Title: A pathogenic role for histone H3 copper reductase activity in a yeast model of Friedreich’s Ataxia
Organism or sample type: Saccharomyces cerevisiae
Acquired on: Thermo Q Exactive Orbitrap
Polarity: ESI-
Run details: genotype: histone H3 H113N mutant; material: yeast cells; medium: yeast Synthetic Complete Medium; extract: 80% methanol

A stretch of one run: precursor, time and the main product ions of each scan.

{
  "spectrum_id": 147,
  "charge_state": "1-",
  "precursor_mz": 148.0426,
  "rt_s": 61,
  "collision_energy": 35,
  "mz_array": [51.702, 52.991, 63.301, 69.056, 91.267, 113.667, 135.684, 144.742],
  "intensity_array": [63, 59, 68, 72, 100, 82, 85, 84]
}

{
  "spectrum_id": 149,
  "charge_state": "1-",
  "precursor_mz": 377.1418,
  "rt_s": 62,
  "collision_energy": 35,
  "mz_array": [79.956, 166.053],
  "intensity_array": [4, 100]
}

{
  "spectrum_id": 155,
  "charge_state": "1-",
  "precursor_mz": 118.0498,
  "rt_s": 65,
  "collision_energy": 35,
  "mz_array": [72.008, 72.044, 74.023, 118.050],
  "intensity_array": [91, 4, 100, 51]
}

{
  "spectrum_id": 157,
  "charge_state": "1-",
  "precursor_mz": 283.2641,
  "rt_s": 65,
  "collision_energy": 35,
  "mz_array": [283.130, 283.197, 283.264, 283.317],
  "intensity_array": [1, 1, 100, 1]
}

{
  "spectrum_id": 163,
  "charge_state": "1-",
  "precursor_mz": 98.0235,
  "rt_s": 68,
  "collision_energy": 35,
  "mz_array": [60.992, 68.994, 70.029, 98.023],
  "intensity_array": [1, 2, 3, 100]
}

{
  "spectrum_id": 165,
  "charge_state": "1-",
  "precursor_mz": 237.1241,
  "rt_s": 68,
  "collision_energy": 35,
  "mz_array": [79.956, 166.053, 193.134, 237.124],
  "intensity_array": [3, 100, 6, 45]
}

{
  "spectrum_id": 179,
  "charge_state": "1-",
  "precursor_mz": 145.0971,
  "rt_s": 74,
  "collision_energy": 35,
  "mz_array": [56.995, 66.949, 71.049, 74.024, 74.963, 83.049, 84.044, 87.007, 98.024, 100.039, 100.985, 101.059, 101.071, 102.055, 109.039, 125.034, 127.050, 128.034, 145.097],
  "intensity_array": [13, 1, 1, 3, 2, 3, 3, 3, 1, 2, 3, 5, 8, 27, 2, 1, 4, 17, 100]
}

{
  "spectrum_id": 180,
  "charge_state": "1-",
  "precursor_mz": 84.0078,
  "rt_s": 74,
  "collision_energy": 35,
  "mz_array": [67.922, 68.028],
  "intensity_array": [100, 100]
}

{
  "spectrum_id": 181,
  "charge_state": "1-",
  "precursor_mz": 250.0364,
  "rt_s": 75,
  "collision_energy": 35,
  "mz_array": [166.053],
  "intensity_array": [100]
}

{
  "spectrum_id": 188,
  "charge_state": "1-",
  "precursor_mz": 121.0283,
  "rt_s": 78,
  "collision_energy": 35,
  "mz_array": [62.997, 66.053, 79.956, 93.033, 94.029, 121.028],
  "intensity_array": [2, 2, 4, 4, 6, 100]
}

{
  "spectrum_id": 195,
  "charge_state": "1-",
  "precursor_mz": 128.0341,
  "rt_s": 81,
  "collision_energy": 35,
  "mz_array": [58.993, 82.029, 84.044, 128.034],
  "intensity_array": [1, 3, 1, 100]
}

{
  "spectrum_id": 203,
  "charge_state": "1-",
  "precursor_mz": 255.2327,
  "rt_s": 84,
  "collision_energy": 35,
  "mz_array": [255.189, 255.233, 255.289],
  "intensity_array": [1, 100, 1]
}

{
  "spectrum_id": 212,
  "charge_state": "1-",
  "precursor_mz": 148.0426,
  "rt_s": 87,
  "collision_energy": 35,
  "mz_array": [50.398, 52.090, 62.694, 77.261, 79.203, 121.028, 131.377],
  "intensity_array": [72, 90, 85, 89, 100, 99, 92]
}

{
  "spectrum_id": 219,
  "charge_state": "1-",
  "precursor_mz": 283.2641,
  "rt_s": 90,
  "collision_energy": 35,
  "mz_array": [283.124, 283.200, 283.264, 283.330],
  "intensity_array": [1, 1, 100, 1]
}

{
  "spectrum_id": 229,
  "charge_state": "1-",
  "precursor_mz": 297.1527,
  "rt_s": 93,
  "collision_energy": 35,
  "mz_array": [59.013, 183.011, 184.019, 216.009, 297.153],
  "intensity_array": [3, 7, 1, 1, 100]
}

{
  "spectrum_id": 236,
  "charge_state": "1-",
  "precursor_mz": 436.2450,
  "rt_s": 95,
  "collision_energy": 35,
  "mz_array": [60.992, 374.245],
  "intensity_array": [7, 100]
}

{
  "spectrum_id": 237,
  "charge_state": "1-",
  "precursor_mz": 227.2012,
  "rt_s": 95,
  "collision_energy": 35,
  "mz_array": [227.100, 227.123, 227.155, 227.201, 227.238],
  "intensity_array": [1, 1, 1, 100, 1]
}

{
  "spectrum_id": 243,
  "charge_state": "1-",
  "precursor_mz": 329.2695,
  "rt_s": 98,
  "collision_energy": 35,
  "mz_array": [255.233],
  "intensity_array": [100]
}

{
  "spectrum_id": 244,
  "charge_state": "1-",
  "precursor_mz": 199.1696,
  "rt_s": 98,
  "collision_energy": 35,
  "mz_array": [199.086, 199.104, 199.139, 199.170, 199.209, 199.244],
  "intensity_array": [1, 1, 2, 100, 1, 1]
}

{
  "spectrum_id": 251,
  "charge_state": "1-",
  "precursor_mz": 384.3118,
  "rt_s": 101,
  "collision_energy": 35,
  "mz_array": [57.842, 64.627, 91.265, 179.420, 210.670, 232.998, 280.510, 283.264],
  "intensity_array": [13, 13, 31, 20, 16, 18, 16, 100]
}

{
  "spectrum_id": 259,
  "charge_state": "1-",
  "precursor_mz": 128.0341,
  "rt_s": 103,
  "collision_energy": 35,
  "mz_array": [68.994, 82.028, 84.044, 85.028, 128.034],
  "intensity_array": [1, 3, 1, 1, 100]
}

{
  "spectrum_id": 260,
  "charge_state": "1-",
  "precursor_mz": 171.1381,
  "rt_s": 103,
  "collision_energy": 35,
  "mz_array": [96.959, 171.138],
  "intensity_array": [3, 100]
}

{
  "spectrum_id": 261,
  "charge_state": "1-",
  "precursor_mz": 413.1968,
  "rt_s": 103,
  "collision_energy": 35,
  "mz_array": [57.033, 59.013, 69.033, 71.013, 72.992, 73.028, 79.018, 81.033, 83.013, 84.020, 85.028, 89.023, 97.028, 101.023, 109.028, 115.039, 127.039, 133.065, 145.049, 184.001, 189.091, 248.080],
  "intensity_array": [6, 60, 22, 21, 4, 4, 5, 7, 5, 5, 97, 4, 42, 6, 7, 7, 4, 100, 4, 12, 5, 60]
}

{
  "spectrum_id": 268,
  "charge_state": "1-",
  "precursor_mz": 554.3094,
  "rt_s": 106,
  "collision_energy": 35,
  "mz_array": [78.958, 96.968, 111.956, 122.984, 125.000, 151.016, 152.995, 171.005, 179.011, 180.018, 253.217, 407.220],
  "intensity_array": [27, 9, 4, 4, 21, 7, 77, 3, 3, 6, 100, 6]
}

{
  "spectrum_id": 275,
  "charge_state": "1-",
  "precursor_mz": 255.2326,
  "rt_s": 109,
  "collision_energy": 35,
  "mz_array": [255.110, 255.134, 255.233],
  "intensity_array": [1, 1, 100]
}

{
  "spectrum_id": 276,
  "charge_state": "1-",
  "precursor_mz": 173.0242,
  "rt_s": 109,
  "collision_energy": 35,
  "mz_array": [59.013, 74.989, 78.964, 93.000, 94.996, 96.991, 105.016, 133.011, 153.017],
  "intensity_array": [5, 13, 8, 8, 100, 5, 34, 26, 10]
}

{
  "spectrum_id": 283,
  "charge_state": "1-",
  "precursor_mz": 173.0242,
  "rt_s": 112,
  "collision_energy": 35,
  "mz_array": [52.025, 71.013, 71.049, 72.992, 94.980, 94.997, 96.975, 96.993, 96.999, 101.023, 107.013, 112.985, 115.039, 115.050, 135.008],
  "intensity_array": [7, 10, 10, 27, 10, 31, 27, 100, 17, 21, 29, 13, 22, 12, 22]
}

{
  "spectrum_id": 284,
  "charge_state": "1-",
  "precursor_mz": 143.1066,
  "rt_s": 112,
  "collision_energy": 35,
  "mz_array": [99.044, 100.039, 107.140, 143.107],
  "intensity_array": [1, 1, 1, 100]
}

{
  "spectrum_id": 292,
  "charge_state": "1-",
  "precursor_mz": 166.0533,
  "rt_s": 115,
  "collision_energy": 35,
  "mz_array": [51.927, 57.033, 58.059, 68.994, 69.033, 71.013, 79.956, 81.034, 81.952, 81.960, 82.959, 97.065, 109.028, 122.060, 123.080, 124.066, 125.060, 125.096, 127.038, 149.041],
  "intensity_array": [4, 7, 4, 5, 5, 12, 6, 6, 100, 18, 8, 7, 24, 15, 8, 16, 25, 35, 6, 26]
}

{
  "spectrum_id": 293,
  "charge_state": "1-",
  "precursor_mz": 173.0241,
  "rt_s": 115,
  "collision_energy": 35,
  "mz_array": [57.033, 59.013, 68.994, 72.992, 76.969, 78.964, 81.033, 85.065, 94.979, 96.975, 98.971, 101.023, 106.996, 108.992, 112.984, 113.060, 129.055, 132.995, 134.991, 136.986, 154.997, 156.993],
  "intensity_array": [6, 8, 11, 5, 5, 14, 5, 3, 13, 100, 8, 4, 9, 7, 20, 14, 8, 11, 16, 15, 28, 8]
}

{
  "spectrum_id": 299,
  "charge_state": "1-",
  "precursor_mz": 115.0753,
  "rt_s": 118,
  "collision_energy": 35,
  "mz_array": [68.994, 71.013, 98.023, 115.075],
  "intensity_array": [100, 11, 4, 67]
}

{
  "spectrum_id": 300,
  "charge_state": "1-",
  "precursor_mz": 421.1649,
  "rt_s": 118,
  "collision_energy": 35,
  "mz_array": [70.028, 87.055, 130.032, 146.081, 147.059, 217.119, 277.123],
  "intensity_array": [4, 3, 20, 100, 11, 44, 61]
}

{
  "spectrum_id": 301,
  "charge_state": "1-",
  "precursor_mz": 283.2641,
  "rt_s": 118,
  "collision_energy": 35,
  "mz_array": [283.139, 283.197, 283.264, 283.316],
  "intensity_array": [1, 1, 100, 1]
}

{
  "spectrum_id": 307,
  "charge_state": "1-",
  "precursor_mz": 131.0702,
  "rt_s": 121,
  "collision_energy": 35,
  "mz_array": [59.013, 68.994, 69.033, 70.028, 71.012, 75.007, 85.065, 86.068, 87.044, 88.039, 112.984, 113.035, 114.019, 115.003, 131.070],
  "intensity_array": [24, 44, 3, 3, 4, 4, 78, 3, 11, 15, 10, 4, 7, 3, 100]
}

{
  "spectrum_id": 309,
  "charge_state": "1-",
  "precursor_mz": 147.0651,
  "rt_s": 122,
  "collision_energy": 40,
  "mz_array": [72.992, 75.007, 147.065],
  "intensity_array": [100, 42, 83]
}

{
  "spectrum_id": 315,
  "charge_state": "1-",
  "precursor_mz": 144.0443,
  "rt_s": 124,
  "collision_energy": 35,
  "mz_array": [72.992, 75.007, 102.055, 118.029, 128.034],
  "intensity_array": [100, 47, 13, 5, 7]
}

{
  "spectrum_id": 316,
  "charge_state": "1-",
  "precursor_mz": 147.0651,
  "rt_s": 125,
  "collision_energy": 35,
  "mz_array": [78.958, 79.956, 105.070, 107.049, 119.049, 121.028],
  "intensity_array": [100, 5, 6, 4, 5, 5]
}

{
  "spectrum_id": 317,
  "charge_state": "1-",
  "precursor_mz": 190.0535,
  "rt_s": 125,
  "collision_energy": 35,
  "mz_array": [84.044, 98.060, 100.039, 112.039, 142.050, 148.043, 190.054],
  "intensity_array": [24, 27, 4, 16, 76, 100, 30]
}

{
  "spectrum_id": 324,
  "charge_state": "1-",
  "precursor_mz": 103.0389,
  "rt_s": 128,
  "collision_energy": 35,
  "mz_array": [57.033, 58.037, 60.008, 72.008, 74.023],
  "intensity_array": [3, 10, 100, 71, 77]
}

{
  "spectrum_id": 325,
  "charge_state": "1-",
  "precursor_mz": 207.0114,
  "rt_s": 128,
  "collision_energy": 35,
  "mz_array": [79.956, 143.049, 165.074, 207.012],
  "intensity_array": [3, 10, 1, 100]
}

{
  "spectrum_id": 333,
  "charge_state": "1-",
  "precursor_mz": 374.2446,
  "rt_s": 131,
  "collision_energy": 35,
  "mz_array": [114.055, 255.233, 256.236, 289.180, 374.245],
  "intensity_array": [1, 1, 2, 1, 100]
}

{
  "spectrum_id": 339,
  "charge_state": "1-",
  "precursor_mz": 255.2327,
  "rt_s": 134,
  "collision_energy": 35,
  "mz_array": [255.130, 255.233, 255.289],
  "intensity_array": [1, 100, 1]
}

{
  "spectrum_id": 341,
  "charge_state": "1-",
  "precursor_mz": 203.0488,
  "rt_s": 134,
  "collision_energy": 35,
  "mz_array": [59.013, 68.049, 74.023, 95.975, 113.071, 125.071, 129.038, 149.002, 150.004, 157.061, 169.061, 203.050],
  "intensity_array": [6, 4, 100, 7, 13, 81, 4, 5, 4, 99, 71, 5]
}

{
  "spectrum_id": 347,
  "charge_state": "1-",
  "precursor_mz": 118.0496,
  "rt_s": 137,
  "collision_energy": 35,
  "mz_array": [72.008, 74.023, 118.050],
  "intensity_array": [94, 100, 45]
}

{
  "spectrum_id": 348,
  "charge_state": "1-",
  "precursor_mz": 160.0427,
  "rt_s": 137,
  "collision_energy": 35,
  "mz_array": [58.995, 60.992, 70.065, 82.065, 85.065, 114.055, 116.053, 116.906, 128.034, 160.042],
  "intensity_array": [30, 3, 27, 5, 15, 36, 100, 5, 4, 13]
}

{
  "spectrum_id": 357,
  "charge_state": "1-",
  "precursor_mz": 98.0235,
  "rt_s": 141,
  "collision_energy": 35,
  "mz_array": [59.012, 68.994, 70.029, 71.013, 98.023],
  "intensity_array": [1, 1, 2, 1, 100]
}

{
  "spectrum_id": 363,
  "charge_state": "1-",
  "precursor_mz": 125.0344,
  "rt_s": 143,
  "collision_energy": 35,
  "mz_array": [56.979, 58.999, 69.033, 83.990, 97.028, 98.060, 125.034],
  "intensity_array": [3, 1, 3, 8, 2, 1, 100]
}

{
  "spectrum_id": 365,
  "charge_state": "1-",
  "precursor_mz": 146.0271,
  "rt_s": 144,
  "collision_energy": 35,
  "mz_array": [72.992, 75.007, 120.044],
  "intensity_array": [100, 46, 5]
}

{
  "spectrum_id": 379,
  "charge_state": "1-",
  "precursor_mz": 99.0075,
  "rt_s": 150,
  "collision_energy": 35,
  "mz_array": [56.995, 57.033, 59.013, 60.992, 68.997, 71.013, 73.028, 73.040],
  "intensity_array": [100, 18, 4, 66, 5, 10, 9, 3]
}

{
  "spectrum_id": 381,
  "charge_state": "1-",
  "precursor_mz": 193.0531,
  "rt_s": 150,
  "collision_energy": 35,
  "mz_array": [62.035, 72.082, 74.894, 80.081],
  "intensity_array": [76, 83, 90, 100]
}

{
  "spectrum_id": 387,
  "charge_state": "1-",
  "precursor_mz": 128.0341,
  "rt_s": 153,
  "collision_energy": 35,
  "mz_array": [58.993, 82.029, 84.044, 85.065, 128.034],
  "intensity_array": [1, 3, 2, 1, 100]
}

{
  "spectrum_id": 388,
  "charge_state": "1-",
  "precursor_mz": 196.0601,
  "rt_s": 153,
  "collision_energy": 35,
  "mz_array": [63.886, 81.076, 96.044, 109.040, 111.055, 124.076, 153.066, 196.063],
  "intensity_array": [5, 5, 7, 100, 6, 6, 30, 19]
}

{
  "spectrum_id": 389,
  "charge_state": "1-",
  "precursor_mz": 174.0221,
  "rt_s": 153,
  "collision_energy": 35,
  "mz_array": [57.033, 59.013, 68.994, 70.028, 71.013, 78.958, 84.044, 85.028, 87.007, 98.024, 101.023, 112.039, 112.985, 113.060, 115.039, 115.075, 128.034, 129.037, 130.032, 131.035, 142.050, 147.064],
  "intensity_array": [4, 100, 24, 7, 5, 5, 12, 9, 59, 38, 5, 5, 45, 12, 11, 10, 24, 5, 4, 11, 4, 5]
}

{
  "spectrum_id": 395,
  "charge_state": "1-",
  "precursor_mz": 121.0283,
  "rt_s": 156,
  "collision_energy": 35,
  "mz_array": [50.007, 93.033, 94.001, 94.028, 121.028],
  "intensity_array": [1, 5, 1, 1, 100]
}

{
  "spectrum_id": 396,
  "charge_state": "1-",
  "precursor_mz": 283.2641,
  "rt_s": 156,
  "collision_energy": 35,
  "mz_array": [283.126, 283.200, 283.264],
  "intensity_array": [1, 1, 100]
}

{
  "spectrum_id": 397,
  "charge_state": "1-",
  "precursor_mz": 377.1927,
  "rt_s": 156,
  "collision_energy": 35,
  "mz_array": [142.086, 188.092],
  "intensity_array": [18, 100]
}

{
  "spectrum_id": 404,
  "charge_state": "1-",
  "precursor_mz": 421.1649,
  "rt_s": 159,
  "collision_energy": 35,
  "mz_array": [70.029, 87.055, 130.032, 146.081, 147.059, 166.053, 188.092, 189.096, 198.905, 217.119, 277.123],
  "intensity_array": [6, 4, 21, 100, 12, 12, 15, 10, 3, 50, 65]
}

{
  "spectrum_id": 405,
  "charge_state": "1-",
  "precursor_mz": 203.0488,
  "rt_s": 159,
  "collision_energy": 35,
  "mz_array": [59.013, 68.049, 74.023, 113.071, 115.029, 125.071, 128.034, 129.037, 157.061, 169.061, 203.049],
  "intensity_array": [8, 4, 100, 15, 4, 79, 3, 5, 97, 69, 6]
}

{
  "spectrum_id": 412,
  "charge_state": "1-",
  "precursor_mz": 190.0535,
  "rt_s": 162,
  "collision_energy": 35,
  "mz_array": [84.044, 98.060, 100.039, 112.039, 142.050, 142.085, 144.091, 148.043, 190.053],
  "intensity_array": [21, 25, 3, 15, 70, 5, 8, 100, 25]
}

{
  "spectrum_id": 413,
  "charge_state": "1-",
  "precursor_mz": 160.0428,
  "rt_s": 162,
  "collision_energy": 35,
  "mz_array": [58.995, 60.992, 70.065, 79.956, 81.952, 82.065, 85.028, 85.064, 114.055, 116.053, 116.079, 117.056, 126.055, 128.034, 160.043],
  "intensity_array": [28, 3, 24, 12, 4, 6, 3, 9, 35, 100, 4, 4, 4, 4, 14]
}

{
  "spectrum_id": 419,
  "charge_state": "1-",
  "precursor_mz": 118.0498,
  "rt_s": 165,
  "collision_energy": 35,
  "mz_array": [72.008, 74.023, 118.050],
  "intensity_array": [90, 100, 43]
}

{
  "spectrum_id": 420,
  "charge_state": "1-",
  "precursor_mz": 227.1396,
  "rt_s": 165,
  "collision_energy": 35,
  "mz_array": [66.033, 82.029, 82.065, 96.044, 112.076, 114.055, 127.087, 130.086, 155.118, 183.113, 183.149, 227.140],
  "intensity_array": [4, 5, 5, 6, 10, 100, 3, 9, 5, 24, 22, 94]
}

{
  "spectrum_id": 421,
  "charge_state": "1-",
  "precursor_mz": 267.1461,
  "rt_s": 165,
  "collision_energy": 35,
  "mz_array": [67.029, 80.037, 81.044, 93.045, 108.056, 110.071, 129.102, 130.086, 135.029, 141.102, 154.061, 169.097, 205.146, 206.129, 223.156, 232.109, 249.136, 267.146],
  "intensity_array": [8, 6, 25, 13, 22, 49, 18, 100, 4, 13, 22, 18, 10, 21, 84, 4, 6, 54]
}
